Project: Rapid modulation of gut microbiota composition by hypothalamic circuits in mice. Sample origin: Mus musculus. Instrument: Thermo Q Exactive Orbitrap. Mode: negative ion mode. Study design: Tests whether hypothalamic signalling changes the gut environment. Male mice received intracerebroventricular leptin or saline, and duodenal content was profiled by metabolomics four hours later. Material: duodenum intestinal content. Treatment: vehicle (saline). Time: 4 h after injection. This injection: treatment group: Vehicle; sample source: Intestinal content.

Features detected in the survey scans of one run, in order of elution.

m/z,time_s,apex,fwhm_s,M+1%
191.856,609,4.9e4,22,-
320.045,609,4.7e4,25,-
487.252,612,7.0e5,10,-
201.803,612,6.5e5,13,-
187.862,612,6.3e5,25,-
229.938,612,5.5e5,38,6
318.167,612,5.0e5,25,-
158.848,612,4.9e5,19,-
189.859,612,4.1e5,19,-
193.816,612,3.7e5,13,-
221.903,612,3.6e5,29,-
75.009,612,3.4e5,119,-
82.955,612,3.4e5,25,-
345.178,612,3.4e5,29,-
395.170,612,3.1e5,19,-
354.144,612,3.0e5,13,-
248.922,612,2.6e5,32,-
166.834,612,2.2e5,19,-
208.935,612,2.1e5,25,-
219.846,612,1.8e5,25,-
381.154,612,1.8e5,22,-
177.041,612,1.6e5,80,-
188.943,612,1.6e5,29,-
253.827,612,1.6e5,29,-
102.958,612,1.5e5,16,-
390.870,612,1.4e5,29,28
435.189,612,1.1e5,29,-
132.955,612,7.7e4,29,-
84.010,612,6.8e4,48,-
185.867,612,4.5e4,25,-
393.178,612,3.2e4,16,-
244.130,615,7.2e5,13,-
186.935,615,2.1e5,38,-
184.994,615,2.0e5,16,-
416.215,615,1.5e5,25,-
221.843,615,1.2e5,25,-
157.932,615,9.3e4,64,-
371.194,615,8.6e4,25,-
142.945,615,7.9e4,54,-
356.106,615,7.3e4,19,-
91.024,615,7.0e4,48,-
159.880,615,4.1e4,13,-
457.242,615,4.1e4,25,-
337.044,618,7.0e5,13,-
174.057,618,3.4e5,19,-
138.972,618,3.1e5,13,-
80.965,618,5.8e4,16,-
236.971,622,6.6e5,22,-
245.114,622,3.1e5,19,-
249.942,622,2.9e5,38,-
513.267,622,2.4e5,22,-
375.189,622,2.0e5,22,-
236.005,622,1.2e5,32,-
96.961,622,1.2e5,19,-
100.947,622,1.0e5,22,-
442.231,622,6.6e4,25,-
94.012,622,6.0e4,89,-
121.006,622,4.6e4,29,-
444.210,625,6.8e5,13,-
172.026,625,5.7e5,19,-
143.000,625,5.7e5,22,-
73.030,625,5.7e5,19,-
116.037,625,4.6e5,25,-
129.021,625,4.2e5,83,-
199.039,625,3.8e5,25,-
130.052,625,3.8e5,38,-
193.816,625,3.7e5,16,-
120.014,625,3.4e5,29,-
99.010,625,3.4e5,32,-
172.099,625,3.2e5,29,-
145.015,625,2.8e5,22,-
160.063,625,2.8e5,29,-
124.956,625,2.6e5,19,-
112.989,625,2.6e5,32,-
403.220,625,2.1e5,16,-
258.819,625,2.1e5,25,-
203.937,625,2.0e5,32,-
198.809,625,1.9e5,32,-
256.822,625,1.9e5,25,-
161.010,625,1.7e5,22,-
134.896,625,1.4e5,19,-
261.813,625,1.3e5,29,-
205.036,625,1.2e5,25,-
335.136,625,1.2e5,13,-
126.032,625,1.2e5,51,-
84.977,625,1.2e5,25,-
106.024,625,1.2e5,16,-
133.052,625,1.1e5,29,-
356.141,625,1.1e5,19,-
133.021,625,1.1e5,32,-
153.870,625,1.0e5,16,-
88.005,625,1.0e5,54,-
175.943,625,9.8e4,32,-
126.021,625,9.8e4,19,-
72.993,625,9.0e4,80,-
63.993,625,8.6e4,25,-
319.170,625,7.7e4,19,-
127.005,625,7.4e4,80,-
272.992,625,7.3e4,29,-
155.867,625,7.1e4,29,-
